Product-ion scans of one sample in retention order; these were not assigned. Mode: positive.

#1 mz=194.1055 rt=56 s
strong (>30%): 107.0305 135.0292
medium (5-30%): 84.9396 107.0089 108.9691 113.9211 115.9855 136.0311 136.9356 146.9583 153.0051 154.9539 167.9680 168.9109

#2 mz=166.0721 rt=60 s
strong (>30%): 84.9404 103.0360 120.0628
medium (5-30%): 80.9257 89.9190 104.0443 116.9497 118.0461 131.8813 133.8853 139.1026 141.9379 145.9968 151.0101

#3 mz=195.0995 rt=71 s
strong (>30%): 107.0320 135.0280
medium (5-30%): 91.0331 95.0278 98.0436 99.0476 105.0180 106.0565 124.0969 133.9340 136.0277 168.9621 183.9722 187.9256

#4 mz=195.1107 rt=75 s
strong (>30%): 107.0317 135.0275
medium (5-30%): 77.0201 84.9371 98.0431 101.9329 136.0288 142.9856 151.0010 153.0031 154.0568 160.8979 176.9724 188.9207

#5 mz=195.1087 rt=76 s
strong (>30%): 107.0321 135.0283
medium (5-30%): 83.0402 91.0351 93.0496 98.0393 98.9686 116.9139 134.9265 136.0293 142.9740 167.9000 168.9137 192.9751

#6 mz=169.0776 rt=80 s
strong (>30%): 84.9396
medium (5-30%): 85.9977 102.9516 104.0393 106.9720 134.9452 140.9427

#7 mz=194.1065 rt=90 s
strong (>30%): 107.0314 135.0275
medium (5-30%): 76.9046 90.8868 98.0418 108.9846 109.0474 126.9989 133.0493 134.9651 136.9379 158.9332 164.9600 194.1028

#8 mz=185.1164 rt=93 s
strong (>30%): 97.9501 113.9462
medium (5-30%): 84.9236 84.9395 89.9178 98.9671 99.9233 100.9135 126.9378 128.9187 131.9575 140.9015 150.9435 159.9572

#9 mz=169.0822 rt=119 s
strong (>30%): 84.9407
medium (5-30%): 80.9236 81.9270 81.9938 98.0411 102.9528 103.0386 106.9740 120.9325 129.0535 139.1068 158.9618 164.9726 169.0843

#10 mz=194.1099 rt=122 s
strong (>30%): 107.0312 135.0283
medium (5-30%): 84.9402 91.0371 108.9796 113.9426 128.9685 132.9443 133.9425 136.0257 138.9561 144.9118 159.0873 168.9092

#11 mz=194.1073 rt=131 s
strong (>30%): 107.0331 135.0287
medium (5-30%): 79.0319 90.9304 98.9842 131.9118 134.9269 154.0545 160.8972 169.9731 170.9234 175.9086 178.9367 194.1051

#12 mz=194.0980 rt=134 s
strong (>30%): 107.0314 135.0282
medium (5-30%): 79.0334 84.9416 99.0540 101.9326 105.0276 123.9898 136.0345 137.0434 166.8723 174.8615
weak (<5%): 96.9802 118.9339

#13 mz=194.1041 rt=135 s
strong (>30%): 107.0314 135.0288
medium (5-30%): 77.0187 109.9088 109.9421 136.0292 140.9680 152.1224 155.9031 164.0019 166.0623 168.9117 186.9224 188.9121

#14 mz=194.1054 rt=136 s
strong (>30%): 107.0319 135.0280
medium (5-30%): 78.0254 79.0337 84.9397 108.0353 155.0715 181.9464 194.1058
weak (<5%): 82.9122 105.0530 109.9087 152.9259 154.0603

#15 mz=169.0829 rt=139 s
strong (>30%): 84.9402
medium (5-30%): 80.9253 85.0568 97.9741 102.9522 104.9560 121.0654 139.1081 143.9346

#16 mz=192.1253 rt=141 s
strong (>30%): 105.0505 107.0316 135.0282
medium (5-30%): 80.9706 83.0533 84.9414 98.9372 108.0372 108.9183 120.0638 133.0478 133.9250 134.0888 186.9197

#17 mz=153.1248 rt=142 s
strong (>30%): 153.1240
medium (5-30%): 83.0405 90.8810 91.0222 93.0236 96.0622 98.0403 98.0662 107.0560 109.0366 111.0765 116.9121 136.9207 147.9513

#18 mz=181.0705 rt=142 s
strong (>30%): 97.9501 113.9460
medium (5-30%): 81.9688 84.9395 88.9146 91.0345 100.9135 116.9147 131.9580 136.9227 140.9505 141.9421 168.9203 176.9687

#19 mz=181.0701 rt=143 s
strong (>30%): 97.9495
medium (5-30%): 82.9116 83.0388 90.9309 95.9573 100.0975 113.9445 132.9539 140.9377 153.1246 153.9416 161.0963 170.0120 172.9470

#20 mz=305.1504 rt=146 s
strong (>30%): 305.1512
medium (5-30%): 84.0594 84.9407 99.9390 136.9091 197.8821 220.8520 224.8601 226.9076 227.0549 239.1428 242.8825 244.1551 283.1512

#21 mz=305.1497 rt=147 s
strong (>30%): 305.1464
medium (5-30%): 84.9410 146.0168 172.0893 181.9179 188.9161 189.0299 200.9975 215.0919 220.8473 220.8941 227.8331 229.9815 250.9295

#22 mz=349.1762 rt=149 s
strong (>30%): 349.1780
medium (5-30%): 84.9408 98.0784 136.0429 139.0772 155.0664 163.0109 193.0232 250.0447 258.9965 338.9903
weak (<5%): 98.9880 184.9620 227.0991

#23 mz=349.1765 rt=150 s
strong (>30%): 349.1761
medium (5-30%): 129.0528 177.9510 188.9015 215.9971 235.9064 238.8792 246.0015 260.9155 278.9731 285.0207 300.8701 312.0614 339.8099

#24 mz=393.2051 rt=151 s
strong (>30%): 393.2056
medium (5-30%): 130.0799 157.0022 203.0945 229.0444 238.9141 251.9639 274.9352 289.0299 291.1099 292.8154 298.8711 322.7780 370.8810

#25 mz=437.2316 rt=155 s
strong (>30%): 437.2346
medium (5-30%): 86.0794 137.0545 141.0843 249.0286 290.1761 320.7461 324.3179 324.6632 339.4175 351.8904 359.8353 369.8552 373.8636

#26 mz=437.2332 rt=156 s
strong (>30%): 437.2293
medium (5-30%): 98.9687 109.0488 153.9923 212.8474 217.9660 241.9287 303.8633 317.8536 321.1472 328.0927 328.8867 386.7926 415.1372

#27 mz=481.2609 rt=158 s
strong (>30%): 481.2564
medium (5-30%): 90.9578 129.0839 136.0594 197.1095 250.8636 312.8475 313.1922 317.1863 340.8806 362.4220 381.4110 384.8648 391.0081

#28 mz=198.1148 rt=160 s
strong (>30%): 91.0360
medium (5-30%): 81.0507 86.0764 92.0381 106.9736 115.0352 121.0856 153.0377 158.9578 159.0160 167.0671 174.9651 176.9661 183.8952

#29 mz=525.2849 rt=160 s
strong (>30%): 525.2830
medium (5-30%): 190.9075 290.0247 298.8783 320.9284 326.2151 344.9499 346.8894 359.9115 368.7859 370.7330 373.6933 387.8441 391.8222

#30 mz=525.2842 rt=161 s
strong (>30%): 525.2866
medium (5-30%): 86.0772 171.0632 181.0904 214.8966 244.9941 257.0162 262.0486 285.0307 288.1076 311.8773 315.0616 337.8581 353.1781

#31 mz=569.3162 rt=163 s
strong (>30%): 569.3115
medium (5-30%): 86.0814 90.9574 117.0463 120.0697 121.0725 284.8820 312.1476 368.8201 406.3509 431.8341 470.7679 515.3207 528.9078

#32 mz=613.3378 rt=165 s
strong (>30%): 613.3401
medium (5-30%): 136.9045 242.1044 245.0592 275.0565 323.3604 341.9247 362.8535 391.2123 408.3204 480.1360 530.9568 569.3345 572.7892

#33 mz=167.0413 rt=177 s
strong (>30%): 84.9405
medium (5-30%): 85.0569 102.9534 106.0450 116.9154 120.0626 121.9555 131.9560 132.8727 134.9162 165.1257
weak (<5%): 123.9577 125.0673 133.0005

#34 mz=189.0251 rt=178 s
strong (>30%): 84.9393 132.9971 151.0108 169.0208
medium (5-30%): 80.9246 87.0265 90.8850 100.0099 102.9511 107.9135 118.9321 132.9128 149.0315 170.0203

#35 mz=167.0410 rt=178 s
strong (>30%): 84.9400
medium (5-30%): 102.9531 103.0347 109.9936 114.9859 120.0617 120.9692 125.9688 133.9609 138.9547 141.0506 152.0046
weak (<5%): 137.0108 151.0773

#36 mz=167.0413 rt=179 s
strong (>30%): 84.9398
medium (5-30%): 78.0225 78.9782 84.8937 94.0480 97.0102 104.0379 120.0632 121.9365 124.0559 128.9678 132.9971 143.9814 153.0910

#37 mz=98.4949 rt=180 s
strong (>30%): 81.9173 90.9279
medium (5-30%): 77.9212 77.9787 78.0932 80.9208 83.9132 86.9833 88.9495

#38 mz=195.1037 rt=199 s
strong (>30%): 107.0305 135.0289
medium (5-30%): 84.9412 107.0511 108.0344 113.9456 115.9834 117.9155 118.0100 140.9355 147.0403 163.9453 169.1214 188.9538

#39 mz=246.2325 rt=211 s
strong (>30%): 246.2327
medium (5-30%): 88.0571 102.0726 228.2221
weak (<5%): 94.0444 98.0393 104.0529 106.0692 129.0084 157.9647 164.1118 176.0982 176.9220 191.9781

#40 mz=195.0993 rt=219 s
strong (>30%): 107.0315 135.0288
medium (5-30%): 80.0302 81.0497 100.0566 125.0176 134.9783 136.0284 144.9305 155.0713 155.1216 166.8508 193.1317
weak (<5%): 122.0685

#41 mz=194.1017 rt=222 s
strong (>30%): 107.0312 135.0288
medium (5-30%): 97.9711 107.0674 121.0468 124.0339 124.0928 133.8436 134.9071 147.0802 163.1054 169.0113 192.1607 194.0978

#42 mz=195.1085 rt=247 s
strong (>30%): 107.0310 135.0286
medium (5-30%): 77.0210 79.0358 103.0463 103.0626 116.9131 136.0321 141.1252 150.8842 154.0563 158.8941 165.9064 178.9485

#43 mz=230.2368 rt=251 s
strong (>30%): 230.2365
medium (5-30%): 84.9385 93.0503 146.8873 148.0719 149.0471 155.0522 160.9095 164.8927 176.9276 181.0913 201.0919 212.2276 228.2209

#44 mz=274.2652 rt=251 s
strong (>30%): 274.2652
medium (5-30%): 88.0561 102.0735 106.0683 256.2531
weak (<5%): 99.9676 107.0686 120.9837 160.0387 177.1056 194.9364 212.2267 230.2350 257.2622

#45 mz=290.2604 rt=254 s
strong (>30%): 88.0566 242.2389 290.2592
medium (5-30%): 84.9400 118.0674 122.0572 144.8775 228.9263 242.1449 242.9434 243.2401 244.2532 286.1273 287.0733

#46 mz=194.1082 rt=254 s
strong (>30%): 107.0310 135.0286
medium (5-30%): 79.0316 81.0195 84.9383 123.0244 125.0212 133.9252 136.0361 141.0183 154.0611 166.9864 174.9364 194.1063

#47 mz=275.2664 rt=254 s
strong (>30%): 88.0560 106.0684 256.2535 275.2690
medium (5-30%): 102.0748 189.9617 212.2260 230.2352 257.2608 258.2560
weak (<5%): 85.0822 103.0745 214.9057 231.2432

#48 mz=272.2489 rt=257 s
strong (>30%): 254.2380
medium (5-30%): 86.0407 88.0561 100.0567 106.0686 230.2389 255.2398 256.2542 272.2487
weak (<5%): 102.0693 118.0055 158.9615 198.8622 260.9504

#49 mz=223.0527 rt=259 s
strong (>30%): 207.0205
medium (5-30%): 85.9862 99.0264 101.9337 134.9252 143.9776 166.9741 176.9663 188.9680 190.9936 200.9196 208.0247 219.0785 221.1613

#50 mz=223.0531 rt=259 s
strong (>30%): 207.0217 209.0002
medium (5-30%): 101.9310 113.9464 122.0152 141.9239 150.9762 158.9562 184.9766 190.9886 191.9839 192.9821 208.0161 210.0032

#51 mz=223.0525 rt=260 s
strong (>30%): 207.0200 209.0030
medium (5-30%): 81.0487 97.9506 118.9295 150.0381 163.1119 167.0595 190.9888 191.9922 194.9818 208.0203 210.0016 210.9963

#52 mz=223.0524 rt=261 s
strong (>30%): 190.9892 207.0202 209.0008
medium (5-30%): 84.9392 119.0368 132.9958 174.8609 176.9690 189.0040 191.9905 192.9792 197.0304 208.0218 210.0032

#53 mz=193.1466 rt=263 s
strong (>30%): 135.0280
medium (5-30%): 79.0352 84.9397 107.0311 116.9123 122.9970 125.0497 133.0501 134.9062 150.8801 152.9187 188.9083
weak (<5%): 142.9866

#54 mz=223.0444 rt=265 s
strong (>30%): 190.9883 207.0202 208.9984
medium (5-30%): 81.0472 118.9828 122.0398 132.9408 137.9483 142.9349 151.0146 170.0218 206.9563 208.0186 208.9219

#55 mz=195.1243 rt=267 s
strong (>30%): 107.0319 135.0278
medium (5-30%): 81.9418 84.9405 98.0407 117.0511 135.1012 179.0674 179.9058

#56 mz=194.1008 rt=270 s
strong (>30%): 107.0314 135.0272
medium (5-30%): 77.0183 79.0333 83.0402 84.9415 105.0506 108.0364 134.0248 135.0750 136.0070 136.0306 164.0907
weak (<5%): 129.9996

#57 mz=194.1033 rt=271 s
strong (>30%): 107.0305 135.0286
medium (5-30%): 108.0335 136.0290 152.9298 194.1041
weak (<5%): 77.0175 81.0515 85.9252 88.9270 104.0114 118.9350 135.1021 169.0414

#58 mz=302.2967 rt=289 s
strong (>30%): 302.2995
medium (5-30%): 85.0808 88.0578 176.9232 204.1289 284.2868
weak (<5%): 106.0689 107.0729 134.9064 171.0203 177.0474 196.0261 211.1359 266.9070

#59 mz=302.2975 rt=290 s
strong (>30%): 302.2983
medium (5-30%): 88.0557 106.0683 284.2881 285.2897
weak (<5%): 85.0837 89.0570 186.8997 194.0205 196.8905 240.2643 241.2618 276.8890 295.0887

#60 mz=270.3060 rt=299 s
strong (>30%): 186.2074 270.3062
medium (5-30%): 84.9383 100.0565 102.1137 134.9268 156.8692 160.9148 196.9035 196.9326 222.1298 235.9666 243.0858 254.2363

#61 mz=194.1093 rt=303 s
strong (>30%): 107.0316 135.0285
medium (5-30%): 81.0119 84.9393 99.9692 105.0368 121.0678 136.0357 155.0038 156.9592 190.0130
weak (<5%): 122.0442 125.9661 154.0624

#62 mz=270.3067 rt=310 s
strong (>30%): 186.2090 270.3058
medium (5-30%): 102.1105
weak (<5%): 85.0825 114.1093 118.0705 122.9338 160.9080 171.1051 176.9291 184.1964 199.9390 242.9552 254.2397

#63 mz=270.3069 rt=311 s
strong (>30%): 186.2100 270.3068
medium (5-30%): 102.1094
weak (<5%): 85.0826 160.9096 174.8857 184.1987 187.2127 224.9154

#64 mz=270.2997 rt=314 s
strong (>30%): 186.2078
medium (5-30%): 102.1096 140.9038 184.1918
weak (<5%): 84.0633 106.0677 124.0664 151.0933 198.9218 206.0199 222.1266 264.9308 266.9837 268.3126

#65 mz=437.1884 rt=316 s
strong (>30%): 437.1896
medium (5-30%): 121.0827 123.0657 128.9376 128.9690 140.9469 156.9154 220.9182 230.9752 243.0798 300.8167 310.8503 319.1817 352.8492

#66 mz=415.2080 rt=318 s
strong (>30%): 119.0691
medium (5-30%): 90.9537 91.0373 108.0710 120.0798 121.0782 135.0651 152.0607 160.9069 208.9143 236.9594 240.9127 258.1358 327.1711

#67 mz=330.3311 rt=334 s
strong (>30%): 330.3287
medium (5-30%): 88.0558 91.0361 93.0513 106.0678 128.9356 149.0808 150.9252 155.0719 174.0532 219.0151 283.1317 294.0618 312.3194

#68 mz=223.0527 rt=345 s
strong (>30%): 190.9879 207.0243 208.9994
medium (5-30%): 81.9421 84.9413 92.0369 118.9059 118.9803 136.9410 169.0293 178.8846 181.0782 191.9868 219.0757

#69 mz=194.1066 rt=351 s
strong (>30%): 107.0313 135.0283
medium (5-30%): 77.0191 100.9185 136.0298 151.0153 194.1057
weak (<5%): 184.9605

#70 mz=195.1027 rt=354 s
strong (>30%): 135.0277
medium (5-30%): 80.0264 91.0354 95.0430 107.0288 111.9206 126.9190 134.9953 135.0756 149.9966 152.9393 166.0619
weak (<5%): 151.0612 185.0346

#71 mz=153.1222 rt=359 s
strong (>30%): 153.1240
medium (5-30%): 84.9403 96.0606 98.0407 108.0632 118.9075
weak (<5%): 111.0702

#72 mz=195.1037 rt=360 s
strong (>30%): 107.0299 135.0279
medium (5-30%): 98.0430 98.9535 102.9318 107.0951 108.0373 113.9154 118.0266 127.0703 131.0714 134.0183 136.0306 152.1068

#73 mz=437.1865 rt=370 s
strong (>30%): 437.1875
medium (5-30%): 94.9885 107.0698 107.9514 121.0821 136.0334 140.9471 178.9520 181.0097 229.0266 252.8471 337.1074 347.2459 369.2820

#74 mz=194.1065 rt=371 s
strong (>30%): 107.0317 135.0274
medium (5-30%): 77.0174 85.9832 91.0359 108.0343 111.9282 136.0329 136.0678 154.0609 154.0936 184.9173

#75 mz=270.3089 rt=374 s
strong (>30%): 270.3066
medium (5-30%): 106.0689 124.0736 186.2111 254.2438 255.2433
weak (<5%): 136.9407

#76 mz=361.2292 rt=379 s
strong (>30%): 361.2302
medium (5-30%): 90.9577 115.0691 128.9715 158.9513 237.8523 286.9846 359.3707
weak (<5%): 95.0688 226.9369 249.1038 253.1723 259.0419 359.1229

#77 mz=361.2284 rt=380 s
strong (>30%): 361.2286
medium (5-30%): 90.9575 158.9479
weak (<5%): 93.0540 152.0984 160.9593 213.8614 226.9358 251.0800 274.9948

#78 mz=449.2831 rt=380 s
strong (>30%): 449.2843
weak (<5%): 121.0136 123.0603 130.0049 135.0281 174.9387 242.9278 268.0490 292.1473 299.1569 337.1659 377.1697 383.1743 409.0987

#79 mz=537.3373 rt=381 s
strong (>30%): 200.9398 537.3408
medium (5-30%): 90.9569 128.9355 179.0979 216.9132 254.1734 260.9415 262.9065 328.1712 476.9744 497.3345 535.3408
weak (<5%): 287.1397

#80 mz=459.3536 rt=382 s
strong (>30%): 459.3511
medium (5-30%): 121.0495 128.9379 131.0686 132.9749 146.9866 171.0495 184.8771 185.8733 210.9204 237.0783 249.1770 312.2945 328.0926

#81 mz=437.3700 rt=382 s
strong (>30%): 105.0532 109.0871 131.0710 163.1297 171.1016 174.9623 185.8817 216.9104 295.2221 305.2387 358.3511 385.2965 386.3145 435.2693

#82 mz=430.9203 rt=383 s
strong (>30%): 90.9580 311.2909
medium (5-30%): 95.0342 136.9919 158.9467 161.0053 220.9263 226.9396 227.9385 341.0076 348.1797 350.2320 365.2365 429.3161

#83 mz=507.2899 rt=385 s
strong (>30%): 507.2875
medium (5-30%): 128.9354 244.0749 250.1625 275.1060 284.8375 302.8478 303.9115 335.1263 359.2128 388.2695 404.2323 421.2336 505.3508

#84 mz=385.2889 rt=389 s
strong (>30%): 225.0306 385.2872
medium (5-30%): 127.0212 167.0424 207.0210 223.0514 266.1653 283.0221 285.0028 299.0558 317.1920 339.3758
weak (<5%): 129.0366 269.0674

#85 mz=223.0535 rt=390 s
strong (>30%): 190.9860 207.0194 209.0009
medium (5-30%): 90.9574 102.9326 132.9996 137.9549 141.9217 147.0634 176.0695 180.9728 191.9937 198.9379 221.1585

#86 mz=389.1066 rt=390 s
strong (>30%): 207.0218 223.0528 225.0313 299.0561
medium (5-30%): 149.0329 167.0417 184.8790 208.0173 226.0342 227.0255 281.0435 285.0065 300.0559 386.2912

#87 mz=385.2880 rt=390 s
strong (>30%): 225.0324 385.2887
medium (5-30%): 167.0390 184.8791 207.0199 223.0544 280.8217 299.0537
weak (<5%): 144.9773 209.0015 266.9857 283.0218 284.9985 300.0588

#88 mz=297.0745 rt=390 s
strong (>30%): 90.9581 158.9515 265.0122 281.0426
medium (5-30%): 85.0831 121.0895 139.0587 164.9249 184.8814 191.1638 248.9758 255.2845 267.0060 283.0184

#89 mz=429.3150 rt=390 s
strong (>30%): 429.3161
medium (5-30%): 90.9582 158.9501 427.3036
weak (<5%): 156.9783 176.9581 215.1154 226.9398 227.9535 311.2870 324.3212 373.2090 403.2375 426.3100

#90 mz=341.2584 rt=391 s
strong (>30%): 341.2582
medium (5-30%): 88.0552 95.0678 97.0830 102.0739 107.0687 112.0673 144.9667 151.0978 163.0939 165.0734 238.1055 296.2853 339.2508

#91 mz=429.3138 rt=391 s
strong (>30%): 90.9574 429.3144
medium (5-30%): 158.9516 176.9628 184.8785 226.9398 427.2993
weak (<5%): 95.9352 149.0302 187.1286 220.2250 227.1965 264.0190 325.3205

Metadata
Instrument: maXis
Run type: blank
Method: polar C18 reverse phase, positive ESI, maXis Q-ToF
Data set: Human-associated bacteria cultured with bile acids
